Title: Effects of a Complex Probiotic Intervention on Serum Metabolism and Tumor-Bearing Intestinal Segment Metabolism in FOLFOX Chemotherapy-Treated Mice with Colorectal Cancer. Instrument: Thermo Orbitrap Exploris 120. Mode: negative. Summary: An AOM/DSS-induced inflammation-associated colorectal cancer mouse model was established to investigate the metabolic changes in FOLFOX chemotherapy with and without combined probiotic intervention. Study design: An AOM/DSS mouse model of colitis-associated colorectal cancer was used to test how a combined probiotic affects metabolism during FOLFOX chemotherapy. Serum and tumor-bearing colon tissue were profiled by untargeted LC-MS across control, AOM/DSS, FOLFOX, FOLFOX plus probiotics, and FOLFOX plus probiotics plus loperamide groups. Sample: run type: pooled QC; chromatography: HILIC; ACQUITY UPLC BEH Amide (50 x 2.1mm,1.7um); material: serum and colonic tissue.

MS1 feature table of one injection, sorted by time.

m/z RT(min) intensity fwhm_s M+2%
317.027 3.82 1.8e5 8 -
403.193 3.82 1.5e5 3 -
217.007 3.83 1.8e6 7 -
236.014 3.83 1.6e6 7 -
251.988 3.83 6.4e5 8 -
309.030 3.83 6.4e5 5 -
214.033 3.83 5.6e5 7 -
331.013 3.83 4.1e5 5 -
347.999 3.83 2.2e5 3 -
325.005 3.83 2.0e5 5 -
267.986 3.83 1.7e5 3 -
415.993 3.83 1.6e5 7 -
372.025 3.83 1.6e5 6 -
217.991 3.84 5.7e5 8 -
318.017 3.84 5.5e5 7 -
349.053 3.84 3.7e5 8 -
333.991 3.84 2.8e5 7 -
238.989 3.84 2.6e5 7 -
346.986 3.84 2.2e5 6 -
247.970 3.84 2.2e5 8 -
400.020 3.84 1.8e5 7 -
318.058 3.85 5.7e5 6 -
328.057 3.85 2.7e5 10 -
301.032 3.85 2.5e5 13 -
305.022 3.85 2.4e5 12 -
160.061 3.85 2.1e5 4 -
303.059 3.85 1.6e5 3 -
317.074 3.85 1.5e5 6 -
217.082 3.86 1.4e6 3 -
226.048 3.86 9.4e5 3 -
300.084 3.86 9.3e5 3 -
373.100 3.86 3.0e5 3 -
322.066 3.86 2.5e5 3 -
404.069 3.86 1.7e5 3 -
246.980 3.86 1.5e5 11 -
223.019 3.88 3.1e5 12 -
143.991 3.88 3.0e5 10 -
264.108 3.88 2.0e5 3 -
386.032 3.88 2.0e5 3 -
181.009 3.88 1.4e5 12 -
198.017 3.89 1.8e6 3 -
346.055 3.89 1.6e6 5 -
201.025 3.89 6.5e5 14 -
219.999 3.89 5.4e5 2 -
428.057 3.89 2.6e5 7 -
353.036 3.89 2.4e5 3 -
244.007 3.89 1.5e5 8 -
299.005 3.89 1.4e5 10 -
254.015 3.90 1.4e6 12 -
240.870 3.90 6.0e5 5 -
534.096 3.90 4.5e5 3 -
238.869 3.90 4.0e5 5 -
237.870 3.90 3.9e5 5 -
234.871 3.90 3.6e5 5 -
236.004 3.90 3.4e5 15 -
239.870 3.90 2.4e5 5 -
242.872 3.90 2.3e5 5 -
236.870 3.90 2.3e5 5 -
172.957 3.90 1.8e5 10 -
233.077 3.91 1.9e6 4 -
308.055 3.91 6.6e5 3 -
235.953 3.91 5.3e5 8 -
243.098 3.91 3.5e5 3 -
317.975 3.91 2.2e5 5 -
255.059 3.91 1.8e5 3 -
306.075 3.92 1.5e6 10 -
274.104 3.92 1.2e6 3 -
203.067 3.92 1.1e6 5 -
171.006 3.92 1.1e6 4 -
295.993 3.92 6.1e5 4 -
539.065 3.92 5.2e5 3 -
362.022 3.92 4.8e5 4 -
343.015 3.92 4.5e5 4 -
517.083 3.92 4.4e5 3 -
413.057 3.92 4.4e5 3 -
302.001 3.92 4.3e5 5 -
377.997 3.92 3.8e5 3 -
561.047 3.92 3.1e5 3 -
364.997 3.92 2.8e5 4 -
444.026 3.92 2.5e5 5 -
272.088 3.92 2.5e5 5 -
435.039 3.92 2.4e5 3 -
296.037 3.92 1.8e5 5 -
399.979 3.92 1.7e5 4 -
370.014 3.92 1.6e5 4 -
380.971 3.92 1.4e5 3 -
460.000 3.92 1.4e5 3 -
219.061 3.93 1.4e6 3 -
323.027 3.93 1.2e6 3 -
202.035 3.93 8.8e5 3 -
226.996 3.93 8.6e5 5 -
405.030 3.93 1.9e5 3 -
283.104 3.93 1.6e5 4 -
158.045 3.93 1.4e5 3 -
421.027 3.94 1.4e6 3 -
353.076 3.94 1.4e6 3 -
260.088 3.94 8.9e5 4 -
307.114 3.94 5.6e5 3 -
226.011 3.94 4.3e5 4 -
244.022 3.94 3.4e5 4 -
320.055 3.94 3.0e5 3 -
375.058 3.94 2.2e5 3 -
560.139 3.94 2.1e5 3 -
580.131 3.94 1.4e5 3 -
257.006 3.95 8.4e5 4 -
210.972 3.95 8.0e5 5 -
217.002 3.95 5.6e5 11 -
343.068 3.95 5.1e5 3 -
331.043 3.95 4.9e5 3 -
244.141 3.95 3.9e5 3 -
96.969 3.95 3.5e5 12 -
132.995 3.95 2.1e5 7 -
558.063 3.95 2.0e5 3 -
82.954 3.95 1.6e5 16 -
288.949 3.97 1.3e6 3 -
194.905 3.97 1.1e6 7 -
367.019 3.97 4.5e5 3 -
270.938 3.97 4.3e5 3 -
312.855 3.97 4.0e5 5 -
385.029 3.97 3.7e5 3 -
282.974 3.97 3.1e5 4 -
313.003 3.97 3.1e5 3 -
309.855 3.97 2.4e5 5 -
209.030 3.97 2.2e5 5 -
420.994 3.98 3.3e5 2 -
356.004 3.98 3.3e5 3 -
419.053 3.98 3.1e5 3 -
130.014 3.98 1.8e5 8 -
294.889 3.99 3.0e5 3 -
196.910 3.99 1.6e5 4 -
97.959 4.00 1.5e6 4 -
236.883 4.00 1.3e6 4 -
254.893 4.00 1.0e6 4 -
79.957 4.00 6.7e5 3 -
156.926 4.00 5.4e5 4 -
198.918 4.00 5.0e5 4 -
176.933 4.00 4.4e5 5 -
198.927 4.00 4.2e5 4 -
175.936 4.00 3.6e5 5 -
276.875 4.00 2.7e5 4 -
390.860 4.00 2.5e5 3 -
178.912 4.00 2.5e5 3 -
1116.223 4.00 1.9e5 4 -
238.879 4.00 1.7e5 4 -
197.921 4.00 1.6e5 4 -
635.061 4.00 1.5e5 4 -
330.891 4.00 1.5e5 5 -
314.863 4.01 7.0e5 4 -
661.088 4.01 5.8e5 3 -
563.121 4.01 5.1e5 3 -
330.840 4.01 4.0e5 4 -
179.882 4.01 3.5e5 4 -
232.882 4.03 1.9e6 6 -
352.831 4.03 1.6e6 4 -
259.838 4.03 1.5e6 4 -
218.904 4.03 9.0e5 5 -
330.850 4.03 6.5e5 4 -
338.852 4.03 4.8e5 3 -
316.871 4.03 3.6e5 4 -
234.879 4.03 2.6e5 4 -
428.817 4.03 2.3e5 4 -
217.908 4.03 1.9e5 4 -
332.846 4.03 1.8e5 4 -
368.805 4.03 1.8e5 3 -
548.765 4.03 1.8e5 4 -
260.838 4.03 1.7e5 4 -
218.913 4.03 1.6e5 4 -
220.938 4.03 1.4e5 4 -
456.806 4.04 1.4e6 3 -
472.780 4.04 1.3e6 3 -
239.991 4.04 1.3e6 3 -
224.980 4.04 7.8e5 2 -
196.885 4.04 7.2e5 5 -
606.072 4.04 7.2e5 3 -
592.729 4.04 4.7e5 2 -
576.755 4.04 4.2e5 2 -
488.754 4.04 3.3e5 4 -
474.776 4.04 3.1e5 2 -
354.827 4.04 3.0e5 3 -
178.962 4.04 2.9e5 4 -
458.802 4.04 2.5e5 2 -
171.910 4.04 1.5e5 30 -
594.727 4.04 1.4e5 4 -
251.958 4.05 1.2e6 2 -
252.914 4.05 1.2e6 6 -
288.986 4.05 5.4e5 3 -
226.995 4.05 5.4e5 4 -
270.938 4.05 5.3e5 5 -
200.944 4.05 5.2e5 4 -
354.973 4.05 4.5e5 3 -
324.962 4.05 4.3e5 3 -
238.890 4.05 3.7e5 3 -
208.952 4.05 3.6e5 3 -
118.942 4.05 3.3e5 3 -
181.937 4.05 2.7e5 3 -
260.872 4.05 2.4e5 2 -
230.934 4.05 1.9e5 3 -
252.941 4.05 1.9e5 3 -
251.979 4.05 1.8e5 3 -
208.937 4.05 1.6e5 5 -
298.921 4.05 1.5e5 5 -
266.957 4.06 1.8e6 3 -
290.966 4.06 1.3e6 2 -
153.990 4.06 8.0e5 4 -
444.021 4.06 7.8e5 4 -
550.973 4.06 5.7e5 2 -
312.854 4.06 3.9e5 4 -
196.894 4.06 3.2e5 4 -
384.983 4.06 3.1e5 3 -
572.957 4.06 3.1e5 3 -
210.910 4.06 2.9e5 3 -
310.853 4.06 2.6e5 4 -
309.855 4.06 2.4e5 4 -
306.856 4.06 2.4e5 4 -
243.986 4.06 2.0e5 3 -
347.038 4.06 1.9e5 3 -
288.887 4.06 1.8e5 3 -
588.930 4.06 1.8e5 3 -
311.855 4.06 1.7e5 4 -
240.870 4.06 1.5e5 5 -
216.918 4.06 1.5e5 7 -
466.003 4.06 1.5e5 5 -
282.947 4.06 1.5e5 5 -
308.854 4.06 1.4e5 5 -
503.055 4.07 1.9e6 2 -
78.959 4.07 1.7e6 8 -
453.006 4.07 1.5e6 3 -
432.983 4.07 1.0e6 3 -
497.064 4.07 4.7e5 3 -
468.980 4.07 4.5e5 3 -
313.003 4.07 4.5e5 19 -
268.973 4.07 4.4e5 4 -
418.035 4.07 4.2e5 2 -
257.006 4.07 4.1e5 12 -
474.989 4.07 2.8e5 3 -
317.027 4.07 2.8e5 4 -
513.037 4.07 2.5e5 3 -
323.988 4.07 2.4e5 3 -
241.011 4.07 1.8e5 3 -
490.963 4.07 1.7e5 3 -
460.084 4.07 1.7e5 3 -
280.982 4.07 1.5e5 3 -
338.987 4.08 9.2e5 3 -
258.985 4.08 8.7e5 4 -
165.019 4.08 7.9e5 73 -
274.056 4.08 7.3e5 3 -
287.016 4.08 7.1e5 5 -
505.072 4.08 6.6e5 3 -
268.915 4.08 6.6e5 3 -
341.003 4.08 5.2e5 3 -
115.003 4.08 3.7e5 21 -
240.975 4.08 2.9e5 12 -
563.076 4.08 2.7e5 3 -
303.011 4.08 2.5e5 3 -
242.990 4.08 2.4e5 3 -
428.058 4.08 2.4e5 5 -
290.098 4.08 2.1e5 4 -
246.967 4.08 2.0e5 3 -
621.082 4.08 1.9e5 3 -
177.003 4.08 1.9e5 17 -
361.016 4.08 1.7e5 3 -
300.011 4.08 1.7e5 3 -
436.050 4.08 1.5e5 8 -
261.001 4.09 9.0e5 6 -
487.095 4.09 4.8e5 2 -
99.006 4.09 3.9e5 24 -
315.011 4.09 3.0e5 7 -
420.009 4.09 2.7e5 5 -
270.930 4.09 2.6e5 3 -
290.954 4.09 2.5e5 5 -
399.009 4.09 2.4e5 5 -
343.018 4.09 2.1e5 4 -
288.939 4.09 1.7e5 4 -
250.993 4.09 1.6e5 5 -
192.987 4.09 1.5e5 7 -
317.098 4.11 1.9e6 3 -
319.042 4.11 1.8e6 4 -
301.032 4.11 1.2e6 5 -
132.030 4.11 9.6e5 15 -
613.138 4.11 4.8e5 3 -
404.045 4.11 4.3e5 7 -
253.009 4.11 2.6e5 5 -
334.124 4.11 1.5e5 8 -
303.082 4.12 4.2e5 3 -
326.978 4.12 3.7e5 6 -
566.121 4.13 1.1e6 4 9
216.134 4.13 4.8e5 5 -
210.028 4.13 2.5e5 3 -
401.024 4.13 2.3e5 5 -
588.103 4.13 2.1e5 3 -
348.959 4.13 1.7e5 5 -
291.082 4.14 6.3e5 3 -
311.014 4.14 4.1e5 8 -
319.006 4.14 3.7e5 8 -
604.208 4.14 3.5e5 3 -
211.001 4.14 2.7e5 8 -
210.991 4.14 2.6e5 3 -
565.046 4.14 2.4e5 3 -
459.030 4.14 2.1e5 5 -
368.998 4.14 1.8e5 5 -
312.058 4.14 1.4e5 3 -
138.980 4.15 1.7e6 7 -
323.028 4.15 1.1e6 5 -
284.017 4.15 8.3e5 3 -
429.054 4.15 8.2e5 3 -
246.061 4.15 6.8e5 2 -
228.975 4.15 6.2e5 6 -
459.064 4.15 4.7e5 3 -
298.069 4.15 3.8e5 3 -
313.990 4.15 3.1e5 7 -
228.051 4.15 3.1e5 3 -
547.119 4.15 2.8e5 4 -
260.040 4.15 2.7e5 3 -
461.080 4.15 2.4e5 3 -
285.001 4.15 2.3e5 4 -
232.129 4.15 2.2e5 5 -
329.029 4.15 2.1e5 3 -
246.986 4.15 2.0e5 5 -
309.039 4.15 1.5e5 3 -
390.980 4.15 1.5e5 12 -
216.957 4.15 1.5e5 7 -
263.988 4.15 1.4e5 3 -
285.996 4.16 9.8e5 3 -
365.998 4.16 8.4e5 3 -
362.049 4.16 5.6e5 5 -
236.023 4.16 2.9e5 3 -
305.044 4.16 1.9e5 17 -
226.011 4.16 1.7e5 9 -
174.040 4.16 1.7e5 3 -
453.074 4.16 1.7e5 3 -
241.002 4.16 1.6e5 4 -
306.075 4.17 7.6e5 24 -
218.030 4.17 6.9e5 3 -
359.063 4.17 6.4e5 3 43
157.014 4.17 3.5e5 3 -
435.047 4.17 2.9e5 3 -
375.037 4.17 2.0e5 3 -
272.088 4.17 1.7e5 3 -
259.140 4.17 1.4e5 4 -
445.052 4.18 7.0e5 3 -
382.051 4.18 1.6e5 8 -
446.070 4.20 4.4e5 3 -
244.022 4.20 4.2e5 6 -
652.079 4.20 3.8e5 3 -
376.042 4.20 3.6e5 3 -
325.536 4.20 1.7e5 3 -
314.964 4.20 1.5e5 10 -
369.020 4.21 5.6e5 6 -
236.987 4.21 3.9e5 10 -
132.995 4.21 3.8e5 18 -
199.001 4.21 3.5e5 9 -
147.029 4.21 2.9e5 85 -
243.027 4.21 2.4e5 5 -
331.042 4.21 2.1e5 7 -
274.032 4.21 1.9e5 11 -
437.034 4.21 1.5e5 6 -
300.048 4.22 1.8e6 8 3
210.972 4.22 1.6e6 15 -
270.938 4.22 8.5e5 12 -
287.952 4.22 7.9e5 13 -
282.974 4.22 7.4e5 14 -
204.014 4.22 6.6e5 2 -
330.995 4.22 5.7e5 12 -
146.045 4.22 4.1e5 11 -
289.948 4.22 3.4e5 12 -
235.008 4.22 2.4e5 15 -
190.035 4.22 2.4e5 6 -
269.942 4.22 2.3e5 12 -
273.156 4.22 2.2e5 3 -
281.978 4.22 1.9e5 14 -
338.038 4.22 1.6e5 5 -
194.905 4.23 1.0e6 13 -
146.965 4.23 4.7e5 18 -
281.014 4.23 4.7e5 17 -
262.953 4.23 4.0e5 16 -
145.014 4.23 3.5e5 4 -
384.032 4.23 3.1e5 3 -
235.953 4.23 3.1e5 15 -
154.062 4.23 2.4e5 23 -
272.882 4.23 2.2e5 13 -
243.061 4.23 2.1e5 3 -
143.991 4.23 1.9e5 21 -
198.954 4.23 1.7e5 19 -
254.014 4.24 5.1e5 11 -
173.965 4.24 3.7e5 18 -
205.035 4.24 3.6e5 8 -
366.926 4.24 3.5e5 12 -
200.965 4.24 2.7e5 17 -
302.146 4.24 2.3e5 3 -
101.980 4.24 2.1e5 17 -
290.945 4.24 1.9e5 15 -
350.987 4.24 1.7e5 3 -
195.905 4.24 1.7e5 12 -
261.072 4.25 1.9e6 3 -
651.095 4.25 4.6e5 4 -
209.975 4.25 4.0e5 13 -
161.009 4.25 3.8e5 5 -
211.996 4.25 2.2e5 3 -
255.985 4.25 1.7e5 3 -
315.023 4.25 1.6e5 3 -
